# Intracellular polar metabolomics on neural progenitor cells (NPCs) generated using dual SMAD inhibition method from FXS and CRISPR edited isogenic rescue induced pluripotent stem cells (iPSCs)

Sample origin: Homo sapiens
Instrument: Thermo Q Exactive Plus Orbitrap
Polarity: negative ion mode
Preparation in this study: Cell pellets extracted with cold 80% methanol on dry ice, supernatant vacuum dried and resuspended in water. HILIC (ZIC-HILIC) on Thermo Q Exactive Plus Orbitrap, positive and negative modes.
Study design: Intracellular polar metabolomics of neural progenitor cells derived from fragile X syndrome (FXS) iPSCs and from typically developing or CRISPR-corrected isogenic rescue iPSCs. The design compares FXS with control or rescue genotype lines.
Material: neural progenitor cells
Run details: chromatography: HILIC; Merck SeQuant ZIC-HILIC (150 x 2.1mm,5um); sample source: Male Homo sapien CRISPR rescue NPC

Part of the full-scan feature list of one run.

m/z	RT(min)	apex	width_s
138.030	11.37	3.1e5	16
174.066	11.37	3.1e5	17
210.078	11.37	3.0e5	23
225.089	11.37	3.0e5	15
120.019	11.37	2.9e5	19
188.057	11.37	2.9e5	16
191.057	11.37	2.8e5	16
185.083	11.37	2.8e5	14
89.013	11.37	2.8e5	14
178.061	11.37	2.7e5	7
76.003	11.37	2.7e5	6
139.050	11.37	2.7e5	25
183.067	11.37	2.6e5	16
160.062	11.37	2.6e5	17
134.071	11.37	2.5e5	17
166.061	11.37	2.5e5	23
213.089	11.37	2.5e5	16
119.060	11.37	2.5e5	17
165.077	11.37	2.5e5	7
199.062	11.37	2.3e5	16
211.073	11.37	2.3e5	14
200.057	11.37	2.3e5	7
196.062	11.37	2.3e5	16
151.050	11.37	2.3e5	19
96.055	11.37	2.2e5	17
111.055	11.37	2.2e5	19
169.051	11.37	2.2e5	16
108.055	11.37	2.2e5	26
162.078	11.37	2.2e5	17
228.089	11.37	2.2e5	17
212.094	11.37	2.1e5	16
114.018	11.37	2.1e5	56
140.046	11.37	2.0e5	16
199.073	11.37	2.0e5	6
161.082	11.37	2.0e5	17
241.084	11.37	2.0e5	6
113.034	11.37	1.9e5	35
135.067	11.37	1.9e5	16
172.051	11.37	1.9e5	6
191.093	11.37	1.9e5	14
151.062	11.37	1.9e5	10
156.056	11.37	1.9e5	16
203.093	11.37	1.9e5	16
158.071	11.37	1.9e5	16
176.082	11.37	1.8e5	6
158.035	11.37	1.8e5	16
176.046	11.37	1.8e5	17
176.057	11.37	1.8e5	17
177.041	11.37	1.8e5	16
203.057	11.37	1.8e5	16
162.030	11.37	1.7e5	16
155.035	11.37	1.7e5	6
149.035	11.37	1.7e5	6
164.082	11.37	1.7e5	14
255.100	11.37	1.7e5	16
243.100	11.37	1.7e5	14
98.035	11.37	1.6e5	19
188.093	11.37	1.6e5	13
226.073	11.37	1.6e5	17
142.040	11.37	1.5e5	17
239.105	11.37	1.5e5	14
230.105	11.37	1.5e5	16
135.019	11.37	1.5e5	17
204.089	11.37	1.5e5	19
117.045	11.37	1.5e5	14
218.068	11.37	1.4e5	14
185.046	11.37	1.4e5	17
104.024	11.37	1.4e5	7
115.029	11.37	1.4e5	16
213.078	11.37	1.4e5	19
242.105	11.37	1.3e5	18
170.046	11.37	1.3e5	19
190.061	11.37	1.2e5	16
215.093	11.37	1.2e5	4
174.012	11.37	1.2e5	10
201.089	11.37	1.2e5	13
219.088	11.37	1.2e5	6
230.068	11.37	1.1e5	41
174.041	11.37	1.1e5	22
197.083	11.37	1.1e5	6
94.040	11.37	1.1e5	6
246.099	11.37	1.1e5	6
240.089	11.37	1.1e5	19
178.072	11.37	1.1e5	19
227.068	11.37	1.0e5	4
94.983	11.37	9.9e4	6
257.079	11.37	9.5e4	4
153.030	11.37	9.4e4	23
257.116	11.37	9.2e4	17
143.070	11.37	9.1e4	32
251.105	11.37	9.1e4	30
267.100	11.37	8.8e4	39
238.073	11.37	8.6e4	4
252.100	11.37	8.4e4	30
234.099	11.37	8.3e4	4
239.069	11.37	8.2e4	10
96.044	11.37	8.0e4	33
253.084	11.37	8.0e4	39
229.073	11.37	7.7e4	6
231.088	11.37	7.5e4	6
231.100	11.37	7.3e4	4
197.057	11.37	7.2e4	6
271.095	11.37	7.0e4	6
115.050	11.37	6.9e4	7
273.111	11.37	6.5e4	6
200.094	11.39	2.0e5	17
124.006	11.39	1.1e5	13
141.066	11.39	1.0e5	33
108.032	11.39	9.8e4	14
209.030	11.39	9.0e4	78
336.888	11.42	6.5e4	87
80.964	11.44	6.0e5	20
154.998	11.44	1.1e5	19
196.894	11.44	6.7e4	6
137.046	11.46	1.2e5	9
118.021	11.46	1.2e5	19
98.973	11.46	8.3e4	64
138.055	11.46	7.4e4	90
149.071	11.46	7.2e4	10
258.100	11.46	7.0e4	14
185.154	11.46	6.8e4	12
245.030	11.49	2.6e5	16
161.008	11.49	2.2e5	10
191.010	11.49	1.6e5	19
212.057	11.49	8.5e4	9
154.061	11.49	8.4e4	13
122.043	11.49	7.0e4	10
96.965	11.49	6.6e4	7
502.930	11.49	8.5e4	84
452.824	11.49	7.5e4	75
223.073	11.51	1.1e5	16
123.030	11.51	9.8e4	9
165.066	11.51	9.4e4	54
100.003	11.51	9.3e4	14
158.054	11.51	9.1e4	6
104.024	11.51	8.7e4	7
144.019	11.51	8.3e4	7
180.077	11.51	8.0e4	7
182.046	11.51	8.0e4	6
432.127	11.52	8.8e4	16
147.055	11.54	1.2e5	36
118.004	11.54	1.1e5	7
252.915	11.54	7.6e4	14
512.791	11.54	7.1e4	77
97.003	11.56	7.8e4	7
152.034	11.56	7.2e4	36
276.895	11.56	8.0e4	94
464.099	11.61	1.3e5	13
434.814	11.63	2.4e5	77
156.935	11.63	1.3e5	80
166.017	11.63	1.1e5	41
404.095	11.66	7.3e4	10
312.173	11.68	1.6e5	73
116.982	11.70	1.1e5	23
208.934	11.70	7.8e4	17
302.052	11.70	7.3e4	13
198.917	11.73	7.2e4	49
94.976	11.78	1.2e5	16
132.037	11.78	8.3e4	210
110.043	11.80	6.6e4	6
578.990	11.81	7.0e4	16
204.033	11.83	1.8e5	13
402.996	11.83	1.5e5	14
124.006	11.83	1.2e5	55
240.871	11.83	1.1e5	13
582.036	11.83	1.0e5	13
601.011	11.83	7.6e4	13
191.057	11.85	9.9e4	7
176.046	11.85	8.0e4	7
237.871	11.85	7.5e4	13
96.055	11.85	7.3e4	7
126.019	11.85	7.0e4	20
89.013	11.85	7.0e4	7
147.055	11.85	6.8e4	10
414.888	11.85	8.3e4	25
265.148	11.87	2.0e5	80
248.024	11.87	1.9e5	10
326.188	11.87	1.7e5	75
135.011	11.87	1.2e5	75
657.006	11.87	1.0e5	14
238.870	11.88	7.4e4	16
386.034	11.90	1.9e5	14
233.030	11.90	1.5e5	14
408.891	11.90	7.1e4	100
145.013	11.92	1.5e5	13
297.153	11.95	3.5e5	72
176.950	11.95	1.2e5	77
80.964	11.97	5.6e5	6
176.943	11.97	2.9e5	80
133.051	11.99	4.3e5	6
116.024	11.99	1.7e5	12
108.038	11.99	1.5e5	12
120.019	11.99	1.4e5	10
178.061	11.99	1.4e5	6
191.057	11.99	1.2e5	12
132.019	11.99	1.1e5	9
199.062	11.99	1.0e5	9
158.035	11.99	9.6e4	12
89.013	11.99	9.0e4	12
203.057	11.99	8.8e4	10
96.055	11.99	8.1e4	13
205.073	11.99	7.7e4	12
338.888	11.99	7.4e4	69
158.072	11.99	7.2e4	6
182.046	11.99	6.9e4	7
340.204	12.00	8.0e4	73
174.040	12.02	2.2e5	6
521.984	12.02	1.8e5	23
208.934	12.02	1.6e5	30
138.030	12.02	1.0e5	10
119.060	12.02	8.8e4	13
210.931	12.02	8.7e4	25
203.093	12.02	6.5e4	6
339.200	12.04	3.6e5	71
426.890	12.04	2.2e5	72
109.941	12.04	1.8e5	62
136.941	12.04	6.7e4	36
331.901	12.05	2.7e5	72
103.002	12.07	7.8e4	33
349.912	12.07	6.7e4	55
139.006	12.09	2.5e5	80
139.937	12.09	2.0e5	61
212.094	12.09	9.8e4	12
231.015	12.12	2.2e5	12
332.899	12.12	1.6e5	56
485.135	12.12	1.1e5	67
314.896	12.12	7.0e4	25
391.869	12.12	2.0e5	54
298.157	12.12	6.9e4	75
348.913	12.14	4.1e5	68
409.879	12.14	1.2e5	55
236.918	12.14	1.1e5	58
196.928	12.14	7.2e4	17
310.903	12.14	6.9e4	45
132.029	12.14	6.6e4	22
236.910	12.16	4.0e5	69
486.856	12.16	2.0e5	59
504.868	12.16	1.3e5	65
187.024	12.16	1.1e5	19
155.946	12.16	7.5e4	52
235.913	12.19	6.1e5	72
232.925	12.19	2.6e5	32
450.836	12.19	1.6e5	57
432.825	12.19	1.6e5	28
313.891	12.21	5.9e5	71
253.924	12.21	5.3e5	69
408.880	12.21	5.3e5	69
175.946	12.21	4.3e5	75
484.881	12.21	2.1e5	29
295.880	12.21	1.7e5	58
248.080	12.21	1.6e5	54
174.954	12.21	1.5e5	46
296.878	12.21	1.1e5	64
270.935	12.21	9.6e4	59
130.035	12.21	6.9e4	39
392.869	12.24	8.1e4	35
138.940	12.24	7.5e4	39
117.055	12.24	7.2e4	148
185.154	12.24	6.8e4	29
111.936	12.24	6.6e4	49
80.964	12.26	5.3e5	9
292.892	12.26	9.0e4	38
204.998	12.26	8.1e4	12
468.846	12.26	2.0e5	30
485.200	12.26	7.0e4	20
254.921	12.28	3.7e5	72
314.888	12.28	3.1e5	69
170.942	12.28	1.6e5	16
373.858	12.28	1.6e5	68
499.151	12.28	1.2e5	60
174.938	12.28	8.2e4	7
156.943	12.28	7.7e4	16
212.094	12.28	7.5e4	16
76.003	12.28	7.5e4	6
408.902	12.28	7.4e4	26
141.937	12.28	6.8e4	16
174.988	12.31	2.9e5	14
378.068	12.31	1.4e5	17
407.903	12.33	1.8e5	32
247.046	12.38	1.4e5	23
484.026	12.38	8.2e4	32
247.010	12.41	1.5e5	15
89.013	12.41	1.1e5	9
161.082	12.41	8.7e4	16
158.035	12.41	8.1e4	6
156.056	12.41	8.0e4	7
80.964	12.43	5.4e5	20
133.051	12.43	4.5e5	13
94.003	12.43	1.2e5	13
146.054	12.43	1.1e5	10
110.043	12.43	8.4e4	42
147.055	12.43	8.1e4	35
151.062	12.43	6.6e4	7
203.093	12.43	6.5e4	7
155.035	12.43	6.5e4	6
165.018	12.45	1.9e5	22
459.996	12.45	1.8e5	26
320.105	12.45	7.9e4	16
150.041	12.45	7.0e4	67
362.019	12.46	6.2e5	23
478.007	12.46	1.3e5	26
519.963	12.48	2.6e5	29
320.088	12.48	1.8e5	15
261.025	12.48	1.6e5	31
320.245	12.48	9.4e4	8
320.099	12.48	9.2e4	14
94.992	12.50	6.3e5	43
196.061	12.50	5.7e5	19
342.044	12.50	3.9e5	15
172.061	12.50	3.8e5	23
145.097	12.50	3.5e5	26
159.527	12.50	3.4e5	12
209.009	12.50	2.4e5	17
649.119	12.50	1.4e5	12
285.045	12.50	1.3e5	15
94.976	12.50	1.3e5	13
94.977	12.50	9.3e4	6
75.513	12.50	9.2e4	17
462.005	12.50	7.4e4	19
380.030	12.51	5.7e5	21
440.022	12.51	1.6e5	16
632.240	12.51	7.2e4	20
641.133	12.53	5.5e5	10
424.037	12.53	2.9e5	26
663.116	12.53	2.0e5	9
80.016	12.53	1.6e5	19
128.526	12.53	9.5e4	13
305.059	12.53	7.7e4	19
153.055	12.53	7.5e4	38
152.071	12.53	7.1e4	35
418.041	12.53	2.0e5	17
146.045	12.55	2.6e5	39
302.038	12.55	2.2e5	19
328.048	12.55	1.1e5	22
319.879	12.55	1.0e5	16
423.040	12.55	7.5e4	29
301.884	12.55	6.5e4	16
419.988	12.57	2.1e5	13
320.037	12.57	1.3e5	19
242.055	12.57	1.2e5	15
302.029	12.57	9.3e4	18
185.111	12.57	8.0e4	174
112.936	12.60	6.9e4	12
136.039	12.62	8.1e4	100
189.040	12.65	9.4e4	17
502.015	12.67	4.5e5	33
133.051	12.69	5.6e5	14
108.019	12.69	5.1e5	22
124.051	12.69	4.7e5	23
107.024	12.69	4.5e5	28
189.078	12.69	3.2e5	43
187.062	12.69	3.1e5	23
177.077	12.69	2.8e5	14
173.082	12.69	2.7e5	17
135.030	12.69	2.4e5	42
138.066	12.69	2.0e5	23
116.024	12.69	2.0e5	32
120.019	12.69	1.9e5	13
152.046	12.69	1.9e5	23
213.089	12.69	1.7e5	14
174.066	12.69	1.7e5	17
108.055	12.69	1.6e5	22
191.057	12.69	1.6e5	20
161.082	12.69	1.4e5	12
579.992	12.69	1.4e5	36
89.013	12.69	1.3e5	16
183.067	12.69	1.3e5	22
119.060	12.69	1.1e5	29
205.073	12.69	9.8e4	17
151.062	12.69	9.7e4	7
199.062	12.69	9.4e4	22
213.078	12.69	8.3e4	19
100.003	12.69	8.1e4	20
167.057	12.69	7.7e4	6
185.046	12.69	7.6e4	20
96.044	12.69	7.2e4	64
200.094	12.74	1.0e5	33
165.066	12.74	7.0e4	32
233.030	12.75	7.3e4	30
188.057	12.77	1.6e5	19
133.059	12.77	1.2e5	39
140.045	12.77	9.2e4	10
122.043	12.77	6.9e4	106
501.018	12.77	1.1e5	36
133.050	12.79	5.1e5	70
200.057	12.79	1.1e5	49
135.067	12.79	1.1e5	14
110.043	12.79	1.0e5	22
158.071	12.79	7.0e4	7
236.903	12.82	4.0e5	73
176.935	12.82	3.2e5	83
296.870	12.82	1.4e5	66
374.847	12.82	1.9e5	63
133.051	12.84	3.8e5	13
434.813	12.84	6.5e4	64
314.881	12.86	5.2e5	74
194.946	12.91	3.6e5	80
196.894	12.91	1.6e5	55
124.006	12.91	8.5e4	36
153.030	12.91	7.4e4	6
